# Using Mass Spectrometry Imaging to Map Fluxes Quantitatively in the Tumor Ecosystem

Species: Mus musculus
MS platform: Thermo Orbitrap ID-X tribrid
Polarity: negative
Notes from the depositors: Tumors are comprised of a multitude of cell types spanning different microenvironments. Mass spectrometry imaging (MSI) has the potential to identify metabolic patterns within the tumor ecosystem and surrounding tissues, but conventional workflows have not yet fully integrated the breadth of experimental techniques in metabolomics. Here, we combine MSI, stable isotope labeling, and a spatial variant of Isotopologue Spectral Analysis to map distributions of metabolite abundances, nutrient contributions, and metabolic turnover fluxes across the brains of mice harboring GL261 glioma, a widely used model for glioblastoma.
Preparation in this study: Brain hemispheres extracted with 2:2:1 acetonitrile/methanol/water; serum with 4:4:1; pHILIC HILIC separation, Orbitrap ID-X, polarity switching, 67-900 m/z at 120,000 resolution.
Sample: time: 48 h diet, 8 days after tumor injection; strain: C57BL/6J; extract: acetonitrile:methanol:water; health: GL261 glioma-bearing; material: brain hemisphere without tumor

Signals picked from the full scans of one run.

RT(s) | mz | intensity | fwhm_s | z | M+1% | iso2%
163 | 100.926 | 1.9e3 | 9 | - | - | -
163 | 102.020 | 1.5e3 | 31 | - | - | -
164 | 96.978 | 1.8e4 | 18 | - | - | -
164 | 85.030 | 1.6e4 | 27 | - | - | -
164 | 404.035 | 1.1e4 | 21 | 1 | 17 | -
164 | 161.046 | 9.0e3 | 29 | - | - | -
164 | 78.967 | 7.8e3 | 29 | - | - | -
164 | 101.061 | 4.9e3 | 11 | - | - | -
164 | 79.030 | 3.9e3 | 7 | - | - | -
164 | 93.019 | 3.9e3 | 9 | - | - | -
164 | 129.092 | 2.1e3 | 84 | - | - | -
164 | 78.974 | 1.6e3 | 39 | - | - | -
164 | 304.046 | 1.5e3 | 21 | - | - | -
166 | 112.986 | 2.8e4 | 29 | - | - | -
166 | 128.034 | 1.1e4 | 9 | - | - | -
166 | 131.035 | 8.1e3 | 16 | - | - | -
166 | 92.022 | 6.3e3 | 33 | - | - | -
166 | 71.014 | 6.1e3 | 18 | - | - | -
166 | 87.045 | 5.7e3 | 22 | - | - | -
166 | 526.022 | 5.1e3 | 13 | - | - | -
166 | 722.355 | 3.9e3 | 11 | - | - | -
166 | 146.046 | 3.9e3 | 20 | - | - | -
166 | 255.032 | 3.3e3 | 13 | - | - | -
166 | 482.255 | 2.6e3 | 32 | - | - | -
166 | 709.020 | 2.5e3 | 37 | - | - | -
166 | 723.022 | 2.4e3 | 22 | - | - | -
166 | 96.970 | 2.2e3 | 25 | - | - | -
166 | 440.108 | 2.2e3 | 9 | - | - | -
166 | 332.062 | 2.1e3 | 15 | - | - | -
166 | 162.982 | 2.0e3 | 22 | - | - | -
166 | 95.025 | 1.9e3 | 40 | - | - | -
166 | 157.087 | 1.5e3 | 44 | - | - | -
168 | 395.133 | 9.0e3 | 11 | 1 | 22 | -
168 | 392.089 | 5.7e3 | 11 | - | - | -
168 | 145.014 | 5.1e3 | 20 | - | - | -
168 | 372.971 | 3.6e3 | 20 | - | - | -
168 | 514.674 | 2.4e3 | 21 | - | - | -
168 | 260.046 | 2.2e3 | 9 | - | - | -
168 | 414.070 | 2.0e3 | 9 | - | - | -
170 | 112.050 | 6.2e3 | 9 | - | - | -
170 | 99.020 | 3.2e3 | 24 | - | - | -
170 | 83.014 | 2.8e3 | 22 | - | - | -
170 | 336.080 | 2.4e3 | 13 | - | - | -
170 | 122.976 | 1.6e3 | 9 | - | - | -
172 | 299.957 | 1.7e3 | 17 | - | - | -
172 | 202.969 | 1.6e3 | 21 | - | - | -
172 | 305.946 | 1.5e3 | 13 | - | - | -
174 | 91.040 | 2.9e4 | 8 | - | - | -
174 | 106.981 | 2.3e4 | 15 | - | - | -
174 | 87.009 | 6.6e3 | 15 | - | - | -
174 | 81.953 | 6.5e3 | 13 | - | - | -
174 | 376.934 | 5.6e3 | 19 | - | - | -
174 | 100.053 | 5.5e3 | 11 | - | - | -
174 | 306.943 | 5.2e3 | 17 | - | - | -
174 | 272.973 | 3.1e3 | 13 | - | - | -
174 | 250.991 | 1.9e3 | 13 | - | - | -
174 | 324.953 | 1.9e3 | 15 | - | - | -
174 | 315.003 | 1.8e3 | 15 | - | - | -
174 | 150.017 | 1.5e3 | 9 | - | - | -
176 | 95.980 | 3.1e4 | 11 | - | - | -
176 | 298.957 | 1.8e4 | 19 | - | - | -
176 | 201.113 | 1.6e4 | 19 | - | - | -
176 | 99.009 | 1.5e4 | 17 | - | - | -
176 | 125.991 | 3.7e3 | 21 | - | - | -
176 | 129.056 | 2.4e3 | 19 | - | - | -
176 | 708.344 | 2.3e3 | 9 | - | - | -
176 | 300.954 | 2.3e3 | 15 | - | - | -
176 | 146.973 | 2.0e3 | 13 | - | - | -
176 | 126.020 | 2.0e3 | 23 | - | - | -
176 | 139.113 | 1.6e3 | 11 | - | - | -
176 | 384.920 | 1.5e3 | 21 | - | - | -
177 | 75.008 | 1.2e4 | 9 | - | - | -
177 | 129.039 | 8.0e3 | 13 | 1 | 12 | 83
177 | 96.977 | 4.2e3 | 30 | - | - | -
177 | 299.008 | 3.2e3 | 21 | - | - | -
177 | 122.976 | 2.1e3 | 10 | - | - | -
177 | 87.004 | 1.7e3 | 13 | - | - | -
177 | 276.016 | 1.5e3 | 13 | - | - | -
179 | 78.967 | 6.1e3 | 13 | - | - | -
179 | 144.030 | 4.1e3 | 15 | - | - | -
179 | 117.036 | 2.1e3 | 17 | - | - | -
179 | 93.973 | 1.7e3 | 22 | - | - | -
181 | 76.969 | 3.0e4 | 10 | - | - | -
181 | 71.014 | 1.5e4 | 21 | - | - | -
181 | 157.123 | 8.3e3 | 8 | - | - | -
181 | 336.899 | 8.2e3 | 19 | - | - | -
181 | 317.019 | 7.8e3 | 21 | - | - | -
181 | 146.046 | 6.9e3 | 11 | - | - | -
181 | 155.002 | 5.9e3 | 24 | - | - | -
181 | 198.954 | 5.4e3 | 47 | - | - | -
181 | 276.932 | 5.2e3 | 19 | - | - | -
181 | 140.986 | 4.2e3 | 28 | - | - | -
181 | 235.954 | 3.8e3 | 21 | - | - | -
181 | 110.025 | 3.7e3 | 8 | - | - | -
181 | 98.025 | 3.5e3 | 19 | - | - | -
181 | 171.139 | 3.2e3 | 34 | - | - | -
181 | 302.001 | 3.1e3 | 21 | - | - | -
181 | 189.077 | 2.4e3 | 10 | - | - | -
181 | 320.063 | 2.3e3 | 17 | - | - | -
181 | 138.020 | 2.1e3 | 21 | - | - | -
181 | 155.947 | 2.0e3 | 54 | - | - | -
181 | 194.940 | 1.8e3 | 30 | - | - | -
181 | 834.521 | 1.7e3 | 10 | - | - | -
181 | 202.117 | 1.6e3 | 19 | - | - | -
183 | 83.025 | 1.3e4 | 53 | - | - | -
183 | 328.046 | 1.2e4 | 19 | 1 | 14 | -
183 | 171.066 | 1.1e4 | 8 | - | - | -
183 | 143.035 | 8.3e3 | 10 | - | - | -
183 | 88.040 | 5.9e3 | 32 | - | - | -
183 | 130.931 | 4.8e3 | 11 | - | - | -
183 | 199.170 | 4.4e3 | 99 | - | - | -
183 | 173.046 | 3.2e3 | 17 | - | - | -
183 | 83.014 | 2.9e3 | 25 | - | - | -
183 | 127.076 | 2.8e3 | 10 | - | - | -
183 | 414.877 | 2.3e3 | 13 | - | - | -
183 | 396.866 | 2.0e3 | 19 | - | - | -
183 | 501.665 | 1.7e3 | 25 | - | - | -
183 | 794.549 | 1.7e3 | 38 | - | - | -
183 | 251.079 | 1.6e3 | 17 | - | - | -
183 | 510.162 | 1.6e3 | 10 | - | - | -
183 | 292.892 | 1.4e3 | 21 | - | - | -
185 | 369.061 | 2.8e4 | 13 | 1 | 12 | -
185 | 119.035 | 1.2e4 | 19 | - | - | -
185 | 112.023 | 9.0e3 | 8 | - | - | -
185 | 129.018 | 6.4e3 | 11 | - | - | -
185 | 99.926 | 6.2e3 | 15 | - | - | -
185 | 370.064 | 2.7e3 | 11 | - | - | -
185 | 454.318 | 1.7e3 | 30 | - | - | -
187 | 372.971 | 2.6e3 | 21 | - | - | -
187 | 162.982 | 2.2e3 | 25 | - | - | -
187 | 175.042 | 1.8e3 | 15 | - | - | -
187 | 140.035 | 1.8e3 | 10 | - | - | -
189 | 131.035 | 1.4e4 | 19 | 1 | 7 | -
189 | 372.105 | 1.3e4 | 13 | 1 | 18 | -
189 | 135.029 | 1.3e4 | 8 | - | - | -
189 | 143.035 | 1.2e4 | 7 | - | - | -
189 | 159.010 | 9.7e3 | 9 | - | - | -
189 | 157.123 | 7.9e3 | 22 | - | - | -
189 | 173.496 | 6.3e3 | 36 | - | - | -
189 | 454.151 | 4.6e3 | 17 | - | - | -
189 | 189.077 | 4.3e3 | 13 | - | - | -
189 | 708.683 | 2.7e3 | 26 | - | - | -
189 | 99.045 | 2.6e3 | 23 | - | - | -
189 | 303.029 | 2.2e3 | 9 | - | - | -
189 | 572.113 | 2.1e3 | 9 | - | - | -
189 | 515.174 | 2.0e3 | 32 | - | - | -
189 | 347.036 | 1.7e3 | 17 | - | - | -
189 | 435.125 | 1.6e3 | 9 | - | - | -
189 | 572.118 | 1.6e3 | 11 | - | - | -
191 | 243.059 | 3.1e4 | 15 | 1 | 10 | 10
191 | 101.024 | 1.5e4 | 34 | - | - | -
191 | 219.015 | 1.4e4 | 68 | - | - | -
191 | 243.057 | 1.0e4 | 15 | - | - | -
191 | 488.134 | 9.9e3 | 15 | 1 | 24 | -
191 | 265.044 | 8.3e3 | 17 | - | - | -
191 | 72.993 | 8.3e3 | 9 | - | - | -
191 | 381.007 | 7.9e3 | 13 | - | - | -
191 | 140.986 | 6.1e3 | 26 | - | - | -
191 | 130.931 | 6.0e3 | 21 | - | - | -
191 | 502.992 | 5.1e3 | 15 | - | - | -
191 | 509.116 | 4.2e3 | 11 | - | - | -
191 | 494.122 | 4.1e3 | 13 | - | - | -
191 | 303.084 | 4.0e3 | 11 | - | - | -
191 | 360.998 | 2.6e3 | 11 | - | - | -
191 | 319.078 | 2.4e3 | 11 | - | - | -
191 | 177.040 | 2.4e3 | 26 | - | - | -
191 | 152.002 | 2.2e3 | 9 | - | - | -
191 | 482.756 | 2.0e3 | 21 | - | - | -
191 | 281.036 | 1.9e3 | 19 | - | - | -
191 | 151.040 | 1.6e3 | 15 | - | - | -
191 | 341.039 | 1.6e3 | 15 | - | - | -
191 | 365.047 | 1.5e3 | 15 | - | - | -
191 | 663.570 | 1.5e3 | 21 | - | - | -
191 | 580.969 | 1.5e3 | 19 | - | - | -
193 | 194.906 | 2.1e4 | 30 | - | - | -
193 | 289.068 | 1.9e4 | 13 | 1 | 11 | -
193 | 495.118 | 1.8e4 | 11 | 1 | 22 | -
193 | 189.040 | 1.7e4 | 7 | 1 | 7 | -
193 | 110.025 | 1.4e4 | 15 | - | - | -
193 | 425.014 | 1.2e4 | 21 | - | - | -
193 | 165.019 | 7.1e3 | 7 | - | - | -
193 | 279.039 | 6.9e3 | 15 | - | - | -
193 | 390.115 | 5.7e3 | 11 | - | - | -
193 | 322.114 | 5.7e3 | 21 | - | - | -
193 | 415.136 | 5.5e3 | 11 | - | - | -
193 | 82.030 | 5.5e3 | 13 | - | - | -
193 | 200.056 | 5.0e3 | 13 | - | - | -
193 | 123.902 | 4.4e3 | 44 | - | - | -
193 | 152.035 | 4.3e3 | 15 | - | - | -
193 | 98.025 | 4.2e3 | 21 | - | - | -
193 | 112.017 | 3.9e3 | 15 | - | - | -
193 | 417.078 | 3.7e3 | 21 | - | - | -
193 | 79.030 | 3.5e3 | 38 | - | - | -
193 | 191.056 | 3.3e3 | 21 | - | - | -
193 | 424.017 | 3.3e3 | 13 | - | - | -
193 | 140.035 | 2.9e3 | 11 | - | - | -
193 | 443.075 | 2.7e3 | 15 | - | - | -
193 | 435.090 | 2.7e3 | 15 | - | - | -
193 | 326.068 | 2.5e3 | 9 | - | - | -
193 | 669.086 | 2.4e3 | 11 | - | - | -
193 | 253.050 | 2.3e3 | 9 | - | - | -
193 | 124.040 | 1.9e3 | 24 | - | - | -
193 | 178.982 | 1.6e3 | 7 | - | - | -
194 | 127.076 | 3.0e4 | 9 | 1 | 7 | -
194 | 187.072 | 1.6e4 | 9 | - | - | -
194 | 92.024 | 1.0e4 | 7 | - | - | -
194 | 256.960 | 9.3e3 | 17 | - | - | -
194 | 327.064 | 8.5e3 | 13 | - | - | -
194 | 158.014 | 8.2e3 | 9 | - | - | -
194 | 217.080 | 7.9e3 | 13 | - | - | -
194 | 187.042 | 7.1e3 | 13 | - | - | -
194 | 461.152 | 6.6e3 | 11 | 1 | 16 | -
194 | 92.022 | 6.1e3 | 28 | - | - | -
194 | 154.998 | 4.3e3 | 13 | - | - | -
194 | 417.080 | 4.1e3 | 21 | - | - | -
194 | 274.970 | 3.5e3 | 13 | - | - | -
194 | 73.029 | 3.4e3 | 44 | - | - | -
194 | 122.025 | 2.6e3 | 22 | - | - | -
194 | 294.994 | 2.3e3 | 67 | - | - | -
194 | 237.092 | 2.1e3 | 9 | - | - | -
194 | 101.005 | 1.7e3 | 15 | - | - | -
194 | 103.004 | 1.5e3 | 36 | - | - | -
194 | 94.990 | 1.5e3 | 32 | - | - | -
194 | 501.995 | 1.4e3 | 19 | - | - | -
196 | 379.101 | 2.3e4 | 11 | 1 | 14 | -
196 | 78.959 | 7.3e3 | 30 | - | - | -
196 | 87.009 | 7.2e3 | 26 | - | - | -
196 | 121.029 | 7.2e3 | 7 | - | - | -
196 | 78.967 | 6.3e3 | 19 | - | - | -
196 | 103.038 | 5.8e3 | 11 | - | - | -
196 | 401.082 | 5.6e3 | 17 | - | - | -
196 | 245.078 | 4.4e3 | 15 | - | - | -
196 | 93.019 | 4.3e3 | 17 | - | - | -
196 | 121.041 | 2.8e3 | 21 | - | - | -
196 | 93.009 | 2.7e3 | 88 | - | - | -
196 | 173.026 | 2.6e3 | 11 | - | - | -
196 | 255.964 | 2.4e3 | 13 | - | - | -
196 | 199.072 | 1.9e3 | 15 | - | - | -
198 | 78.918 | 2.0e4 | 6 | - | - | -
198 | 157.013 | 1.3e4 | 13 | - | - | -
198 | 136.028 | 7.8e3 | 15 | - | - | -
198 | 293.052 | 7.1e3 | 15 | - | - | -
198 | 723.019 | 4.4e3 | 21 | - | - | -
198 | 431.142 | 4.3e3 | 15 | - | - | -
198 | 103.015 | 3.2e3 | 11 | - | - | -
198 | 255.032 | 3.0e3 | 53 | - | - | -
198 | 146.044 | 2.7e3 | 13 | - | - | -
198 | 91.030 | 2.1e3 | 26 | - | - | -
198 | 134.023 | 2.0e3 | 21 | - | - | -
198 | 426.014 | 1.9e3 | 26 | - | - | -
198 | 218.030 | 1.8e3 | 17 | - | - | -
200 | 142.917 | 1.1e4 | 9 | - | - | -
200 | 140.919 | 9.6e3 | 9 | - | - | -
200 | 195.044 | 4.1e3 | 9 | - | - | -
200 | 346.119 | 3.8e3 | 19 | - | - | -
200 | 515.681 | 3.6e3 | 13 | - | - | -
200 | 130.087 | 2.7e3 | 26 | - | - | -
200 | 225.055 | 1.7e3 | 15 | - | - | -
200 | 834.519 | 1.5e3 | 13 | - | - | -
202 | 252.935 | 5.0e3 | 13 | - | - | -
202 | 169.849 | 4.4e3 | 15 | - | - | -
202 | 180.842 | 3.5e3 | 11 | - | - | -
202 | 80.916 | 2.9e3 | 24 | - | - | -
202 | 219.099 | 1.6e3 | 15 | - | - | -
204 | 154.947 | 2.1e4 | 8 | - | - | -
204 | 90.028 | 7.9e3 | 23 | - | - | -
204 | 173.009 | 7.8e3 | 24 | - | - | -
204 | 102.020 | 6.6e3 | 11 | - | - | -
204 | 254.933 | 4.3e3 | 13 | - | - | -
204 | 178.844 | 3.6e3 | 9 | - | - | -
204 | 167.851 | 2.8e3 | 15 | - | - | -
204 | 89.022 | 2.5e3 | 17 | - | - | -
204 | 344.536 | 2.1e3 | 30 | - | - | -
204 | 266.998 | 1.8e3 | 9 | - | - | -
204 | 268.997 | 1.7e3 | 9 | - | - | -
206 | 254.698 | 1.3e4 | 42 | - | - | -
206 | 254.882 | 7.8e3 | 11 | - | - | -
206 | 252.884 | 6.2e3 | 13 | - | - | -
206 | 164.070 | 6.2e3 | 11 | - | - | -
206 | 258.921 | 5.2e3 | 29 | - | - | -
206 | 145.014 | 5.2e3 | 8 | - | - | -
206 | 94.983 | 4.9e3 | 10 | - | - | -
206 | 117.928 | 4.7e3 | 24 | - | - | -
206 | 182.996 | 3.5e3 | 8 | - | - | -
206 | 227.202 | 3.5e3 | 114 | - | - | -
206 | 145.062 | 3.4e3 | 11 | - | - | -
206 | 83.014 | 3.2e3 | 11 | - | - | -
206 | 178.051 | 3.2e3 | 85 | - | - | -
206 | 163.061 | 3.1e3 | 17 | - | - | -
206 | 330.861 | 2.9e3 | 11 | - | - | -
206 | 87.003 | 2.8e3 | 26 | - | - | -
206 | 127.051 | 2.7e3 | 19 | - | - | -
206 | 143.107 | 2.6e3 | 17 | - | - | -
206 | 125.072 | 2.1e3 | 13 | - | - | -
206 | 192.033 | 1.9e3 | 21 | - | - | -
206 | 173.082 | 1.8e3 | 62 | - | - | -
206 | 269.962 | 1.5e3 | 13 | - | - | -
208 | 501.666 | 4.4e3 | 34 | - | - | -
208 | 516.182 | 1.8e3 | 17 | - | - | -
209 | 102.020 | 7.0e3 | 23 | - | - | -
209 | 166.052 | 6.6e3 | 8 | - | - | -
209 | 193.072 | 4.9e3 | 13 | - | - | -
209 | 514.673 | 4.3e3 | 47 | - | - | -
209 | 135.066 | 3.7e3 | 11 | - | - | -
209 | 332.859 | 2.6e3 | 13 | - | - | -
209 | 454.318 | 2.2e3 | 21 | - | - | -
209 | 285.021 | 1.6e3 | 38 | - | - | -
211 | 99.009 | 2.2e4 | 30 | - | - | -
211 | 83.025 | 1.5e4 | 77 | - | - | -
211 | 157.123 | 9.9e3 | 17 | - | - | -
211 | 185.022 | 8.5e3 | 8 | - | - | -
211 | 75.008 | 8.1e3 | 12 | - | - | -
211 | 195.906 | 4.5e3 | 13 | - | - | -
211 | 117.019 | 4.0e3 | 36 | - | - | -
211 | 132.929 | 3.3e3 | 21 | - | - | -
211 | 155.947 | 3.2e3 | 25 | - | - | -
211 | 145.062 | 2.2e3 | 10 | - | - | -
211 | 115.076 | 2.1e3 | 23 | - | - | -
211 | 267.233 | 1.5e3 | 31 | - | - | -
211 | 361.037 | 1.5e3 | 21 | - | - | -
213 | 85.030 | 1.7e4 | 105 | - | - | -
213 | 165.075 | 9.1e3 | 8 | - | - | -
213 | 147.045 | 4.5e3 | 13 | - | - | -
213 | 732.032 | 4.5e3 | 25 | - | - | -
213 | 194.940 | 4.3e3 | 8 | - | - | -
213 | 98.025 | 3.9e3 | 8 | - | - | -
213 | 525.665 | 2.8e3 | 21 | - | - | -
213 | 116.934 | 2.1e3 | 62 | - | - | -
213 | 475.842 | 2.1e3 | 25 | - | - | -
213 | 450.949 | 2.0e3 | 25 | - | - | -
213 | 371.974 | 1.4e3 | 29 | - | - | -
215 | 78.967 | 6.1e3 | 13 | - | - | -
215 | 95.979 | 5.6e3 | 46 | - | - | -
215 | 255.229 | 4.6e3 | 34 | - | - | -
215 | 154.945 | 4.5e3 | 8 | - | - | -
215 | 169.098 | 3.7e3 | 66 | - | - | -
215 | 101.023 | 3.6e3 | 33 | - | - | -
215 | 87.003 | 3.0e3 | 25 | - | - | -
215 | 482.255 | 2.8e3 | 42 | - | - | -
215 | 79.030 | 2.3e3 | 13 | - | - | -
215 | 821.574 | 1.8e3 | 42 | - | - | -
215 | 236.001 | 1.6e3 | 13 | - | - | -
215 | 663.570 | 1.5e3 | 29 | 1 | 60 | -
217 | 93.001 | 2.8e4 | 199 | - | - | -
217 | 283.265 | 2.7e4 | 110 | - | - | -
217 | 722.354 | 1.6e4 | 29 | 1 | 27 | -
217 | 336.898 | 1.4e4 | 29 | 1 | 21 | 18
217 | 185.022 | 1.2e4 | 13 | - | - | -
217 | 723.022 | 9.5e3 | 32 | - | - | -
217 | 276.932 | 9.2e3 | 31 | - | - | -
217 | 149.045 | 8.0e3 | 8 | - | - | -
217 | 198.954 | 7.3e3 | 19 | - | - | -
217 | 344.035 | 7.0e3 | 46 | - | - | -
217 | 372.971 | 6.3e3 | 31 | - | - | -
217 | 338.037 | 5.5e3 | 10 | - | - | -
217 | 93.019 | 5.2e3 | 36 | - | - | -
217 | 335.902 | 4.4e3 | 23 | - | - | -
217 | 515.682 | 4.3e3 | 17 | - | - | -
217 | 396.865 | 4.1e3 | 27 | 1 | 36 | -
217 | 315.023 | 4.0e3 | 47 | - | - | -
217 | 143.108 | 3.3e3 | 27 | - | - | -
217 | 148.040 | 2.8e3 | 44 | - | - | -
217 | 219.051 | 2.7e3 | 25 | - | - | -
217 | 76.969 | 2.7e3 | 13 | - | - | -
217 | 79.957 | 2.7e3 | 29 | - | - | -
217 | 275.935 | 2.6e3 | 25 | - | - | -
217 | 515.176 | 2.5e3 | 23 | - | - | -
217 | 350.860 | 2.4e3 | 25 | - | - | -
217 | 121.041 | 2.4e3 | 21 | - | - | -
217 | 129.056 | 2.4e3 | 117 | - | - | -
217 | 131.035 | 2.1e3 | 10 | - | - | -
217 | 197.958 | 2.0e3 | 29 | - | - | -
217 | 330.997 | 1.9e3 | 17 | - | - | -
217 | 236.106 | 1.9e3 | 61 | - | - | -
217 | 821.578 | 1.9e3 | 25 | - | - | -
217 | 138.020 | 1.9e3 | 31 | - | - | -
217 | 203.067 | 1.8e3 | 27 | - | - | -
217 | 90.010 | 1.7e3 | 75 | - | - | -
217 | 790.540 | 1.7e3 | 32 | - | - | -
217 | 227.165 | 1.7e3 | 44 | - | - | -
217 | 356.099 | 1.7e3 | 12 | - | - | -
217 | 377.049 | 1.4e3 | 17 | - | - | -
219 | 96.977 | 2.5e4 | 68 | - | - | -
219 | 236.005 | 2.4e4 | 57 | 1 | 8 | -
219 | 75.962 | 1.8e4 | 192 | - | - | -
219 | 272.883 | 1.3e4 | 25 | - | - | -
219 | 145.014 | 1.3e4 | 13 | - | - | -
219 | 293.176 | 1.1e4 | 40 | - | - | -
219 | 235.954 | 1.0e4 | 21 | - | - | -
219 | 237.125 | 9.9e3 | 83 | 1 | 16 | -
219 | 147.045 | 9.1e3 | 10 | - | - | -
219 | 130.931 | 7.2e3 | 17 | - | - | -
219 | 94.984 | 7.0e3 | 12 | - | - | -
219 | 140.986 | 5.6e3 | 32 | - | - | -
219 | 474.843 | 5.4e3 | 23 | - | - | -
219 | 414.876 | 5.2e3 | 25 | 1 | 30 | -
219 | 194.940 | 5.0e3 | 15 | - | - | -
219 | 102.056 | 4.2e3 | 32 | - | - | -
219 | 117.019 | 3.7e3 | 10 | - | - | -
219 | 99.020 | 3.5e3 | 68 | - | - | -
